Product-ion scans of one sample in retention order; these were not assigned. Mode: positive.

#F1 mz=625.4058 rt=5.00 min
strong (>30%): 625.402
medium (5-30%): 105.071
weak (<5%): 607.413 503.314 185.090 103.058 77.043

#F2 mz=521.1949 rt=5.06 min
strong (>30%): 521.194 417.156
medium (5-30%): 305.026 287.030 229.001 165.031 147.020
weak (<5%): 418.988 417.186 415.852 361.084 305.044 215.149 210.986 159.024 147.118 59.071

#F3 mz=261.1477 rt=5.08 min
strong (>30%): 201.054 139.999 98.974
medium (5-30%): 261.145 219.912 202.103 201.036 200.062 160.071 160.001 158.991 139.003 99.979 98.983
weak (<5%): 160.045 159.038

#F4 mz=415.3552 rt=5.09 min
strong (>30%): 415.359 151.075
medium (5-30%): 398.298 295.200 205.121 191.104 177.094 88.115 85.070
weak (<5%): 355.111 303.162 205.138 176.080 163.106 151.089 111.121 105.123 89.114 71.092

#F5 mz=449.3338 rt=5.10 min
strong (>30%): 449.338 59.063
medium (5-30%): 350.339
weak (<5%): 431.397 431.374 366.182 240.992 194.957 84.079

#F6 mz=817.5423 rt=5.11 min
strong (>30%): 817.541 688.391
medium (5-30%): 800.511 744.459 632.329 582.357 576.275 526.289 219.173 179.107 163.113
weak (<5%): 814.937 814.918 800.560 800.470 757.540 744.529 670.368 645.479 632.397 576.233 526.337 503.306 503.291 470.237 470.221 427.290 364.187 346.183 308.106 235.173 220.176 219.198 203.139 184.070 163.130

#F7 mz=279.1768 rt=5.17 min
strong (>30%): 201.044 159.032 158.996 149.022 98.976
medium (5-30%): 219.089 219.053 205.085
weak (<5%): 237.160 220.103 219.018 177.005 173.049 159.070 157.051 121.029 99.009 93.034 88.112 71.955 54.989

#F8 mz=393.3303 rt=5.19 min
strong (>30%): 393.330 151.027 150.025 149.023
medium (5-30%): 281.163 280.159 169.039 168.036 167.030
weak (<5%): 376.262 351.160 348.324 292.190 279.158 273.042 272.941 271.941 263.158 263.150 262.146 250.115 168.058 151.047 123.048 123.032 122.027 121.031 114.133 113.131 100.111 72.089 71.085 58.075 57.071

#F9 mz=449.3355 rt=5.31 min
strong (>30%): 449.336 59.063
medium (5-30%): 350.343
weak (<5%): 368.336 284.953 238.952 221.037

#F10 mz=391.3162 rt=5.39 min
strong (>30%): 149.023
medium (5-30%): 279.160 167.033
weak (<5%): 261.149 121.028 113.132 71.087 57.073

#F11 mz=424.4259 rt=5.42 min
strong (>30%): 424.422 364.273 364.255 355.248 239.150 59.062
medium (5-30%): 407.336 406.377 236.139 222.024 59.076
weak (<5%): 89.062

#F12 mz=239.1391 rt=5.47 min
strong (>30%): 239.139
medium (5-30%): 197.096 197.082 180.083 170.085 163.076 127.059 110.024 105.034
weak (<5%): 169.094 163.096 155.055 154.088 154.081 112.069 97.082 85.037 77.037

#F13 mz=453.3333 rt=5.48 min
strong (>30%): 453.329 187.037
medium (5-30%): 435.382
weak (<5%): 127.087

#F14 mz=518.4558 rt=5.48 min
strong (>30%): 518.454 88.113
medium (5-30%): 431.358 167.068 100.112

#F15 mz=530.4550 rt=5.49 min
strong (>30%): 530.451 431.347
medium (5-30%): 167.068 151.072
weak (<5%): 221.127 221.111 167.092 100.112

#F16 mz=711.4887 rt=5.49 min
strong (>30%): 652.464 528.475 528.450
medium (5-30%): 709.220 59.060

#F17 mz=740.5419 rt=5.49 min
strong (>30%): 740.532 733.568 732.518 731.544 730.558
medium (5-30%): 731.519 722.486 350.332 184.072 88.117
weak (<5%): 723.517 599.506

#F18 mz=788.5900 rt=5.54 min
strong (>30%): 730.534
medium (5-30%): 788.580 603.522 184.072
weak (<5%): 602.524 601.513

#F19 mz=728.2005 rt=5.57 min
strong (>30%): 184.081 184.068
medium (5-30%): 185.067

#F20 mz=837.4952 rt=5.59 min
strong (>30%): 837.496 752.514
medium (5-30%): 693.448 652.531 569.446
weak (<5%): 820.549 779.525 777.429 755.548 651.512 547.466

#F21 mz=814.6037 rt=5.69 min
strong (>30%): 756.549
medium (5-30%): 814.605 184.072
weak (<5%): 625.512

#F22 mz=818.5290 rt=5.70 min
strong (>30%): 818.525
medium (5-30%): 516.303 385.272
weak (<5%): 779.562 779.524 778.539 778.517 760.560 759.477 759.418 758.554 756.528 731.528 731.499 731.457 720.442 719.473 719.433 633.539 595.463 573.483 552.279 542.329 542.316 538.271 520.340 476.300 457.232 435.190 435.166 434.251 336.288 285.013 184.071

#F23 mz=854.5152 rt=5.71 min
strong (>30%): 854.524 577.517
medium (5-30%): 837.539
weak (<5%): 795.475 794.498 735.420 671.492 600.291 573.487 476.309

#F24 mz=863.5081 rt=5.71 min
strong (>30%): 863.511 778.533
medium (5-30%): 719.461 595.468
weak (<5%): 819.528 719.414 678.571 632.304 573.485 219.173 146.979

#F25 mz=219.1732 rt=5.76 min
strong (>30%): 219.175 203.141 98.976
medium (5-30%): 161.133 159.032 158.999 133.102 119.086 54.988
weak (<5%): 188.123 187.114 187.104 185.128 177.009 175.117 173.094 170.104 161.097 159.081 155.082 147.136 147.113 147.079 145.102 143.087 135.113 131.084 129.086 128.062 123.083 121.099 117.066 115.058 105.072 91.055 71.956

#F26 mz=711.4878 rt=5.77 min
strong (>30%): 711.492
medium (5-30%): 652.519
weak (<5%): 527.521 59.069 59.062

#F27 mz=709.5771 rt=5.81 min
strong (>30%): 709.582
medium (5-30%): 650.506 526.517 184.074
weak (<5%): 707.336 650.475 502.478 496.502 185.074

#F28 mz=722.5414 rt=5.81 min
strong (>30%): 722.545
medium (5-30%): 692.999 682.447 520.511 502.501
weak (<5%): 693.532 693.501 693.029 682.474 656.425 652.460 631.007 540.439 521.499 520.482 503.487 462.795 418.214 280.251 185.095 184.069 102.130

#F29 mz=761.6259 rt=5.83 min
strong (>30%): 703.573
medium (5-30%): 756.535 184.073
weak (<5%): 744.536 702.501 685.564 621.922 620.524 620.488 602.506 599.489 589.511 578.504 576.489 502.325 186.077 185.074 124.999

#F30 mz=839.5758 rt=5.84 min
strong (>30%): 654.543
medium (5-30%): 781.546 653.535 652.539 579.531
weak (<5%): 822.570 822.544 822.526 809.446 795.996 782.585 782.555 781.584 780.540 779.492 756.588 756.554 653.584 612.186 449.372 184.072

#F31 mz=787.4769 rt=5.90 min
strong (>30%): 770.555 770.524 729.594 602.521 602.328 559.489 530.277 311.202 184.071
medium (5-30%): 769.617 731.456 602.559 602.296 601.550 587.528 559.516 530.307 417.224 279.275 186.079 185.075 184.084 114.071 114.053
weak (<5%): 219.177

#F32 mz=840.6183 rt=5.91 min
strong (>30%): 840.609 782.565
medium (5-30%): 184.073
weak (<5%): 655.549

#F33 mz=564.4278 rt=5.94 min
strong (>30%): 564.424 547.395
medium (5-30%): 379.205 361.206 289.186 193.017 120.993
weak (<5%): 184.078 121.014 102.986

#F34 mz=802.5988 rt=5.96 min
strong (>30%): 802.610 744.546
medium (5-30%): 785.514 715.539 219.174 184.071
weak (<5%): 785.565 743.451 742.558 605.545 603.551 603.530 574.478 220.205 220.189 220.176 204.150 184.094

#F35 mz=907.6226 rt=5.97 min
strong (>30%): 890.570 630.541 629.534 628.536
medium (5-30%): 890.603 847.489 629.555 627.540 342.304 341.300
weak (<5%): 847.445 628.562 627.509 343.319 269.147 219.168 132.152

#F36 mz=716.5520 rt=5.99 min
strong (>30%): 716.550 601.516
medium (5-30%): 699.498 575.501 184.071
weak (<5%): 698.556 617.190 575.478 574.489 573.488 419.254 263.241 185.074

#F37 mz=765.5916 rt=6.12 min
strong (>30%): 624.502 184.072
medium (5-30%): 623.504 339.286 185.076
weak (<5%): 340.292

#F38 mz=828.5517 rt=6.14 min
strong (>30%): 828.559 811.566 629.539 628.531
medium (5-30%): 770.564 645.505 629.571 184.075
weak (<5%): 798.532 770.535 769.486 769.443 741.574 643.581 643.531 627.552 627.523 627.496 343.313 342.336 341.308 184.094

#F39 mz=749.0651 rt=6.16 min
strong (>30%): 749.058 739.563 717.585 680.496 556.499 184.072
medium (5-30%): 721.443 718.589 597.473
weak (<5%): 740.589 740.567 739.618 721.487 717.646 717.621 681.484 680.542 608.511 575.510 556.522 478.330 185.074 124.998

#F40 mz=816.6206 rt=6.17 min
strong (>30%): 758.564
medium (5-30%): 631.555 184.073
weak (<5%): 629.547

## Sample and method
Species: Homo sapiens
Study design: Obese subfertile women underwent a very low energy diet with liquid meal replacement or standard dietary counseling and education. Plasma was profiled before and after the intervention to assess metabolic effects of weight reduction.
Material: plasma
Title: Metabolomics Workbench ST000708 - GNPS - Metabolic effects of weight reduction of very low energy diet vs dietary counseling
